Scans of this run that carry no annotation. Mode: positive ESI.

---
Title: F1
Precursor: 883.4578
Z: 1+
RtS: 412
x: [117.092, 177.055, 270.990, 323.196, 329.027, 542.199, 605.236, 606.240, 607.254, 883.460]
height: [9, 21, 24, 15, 42, 8, 73, 25, 11, 100]

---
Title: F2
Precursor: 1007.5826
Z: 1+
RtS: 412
x: [308.144, 318.161, 405.143, 497.319, 659.375, 683.362, 684.376, 939.602, 940.605, 941.626]
height: [10, 16, 8, 9, 11, 19, 10, 100, 68, 12]

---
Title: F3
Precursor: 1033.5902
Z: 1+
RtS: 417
x: [95.086, 381.189, 487.253, 681.359, 682.362, 687.401, 854.830, 965.615, 966.623, 967.645]
height: [6, 5, 7, 18, 6, 6, 5, 100, 64, 19]

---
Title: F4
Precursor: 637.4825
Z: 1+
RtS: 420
x: [81.071, 101.072, 129.989, 309.331, 310.310, 312.330, 324.368, 327.341, 593.609, 637.481]
height: [1, 4, 1, 5, 14, 1, 5, 3, 4, 100]

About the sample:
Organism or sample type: Zea mays with Bacillus subtilis
Instrument: Q-Exactive
Preparation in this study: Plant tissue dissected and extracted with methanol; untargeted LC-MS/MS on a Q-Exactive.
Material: corn plant tissue
Extract: methanol
Treatment: Bacillus subtilis inoculation
Data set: Corn-Bacillus Interaction V
MassIVE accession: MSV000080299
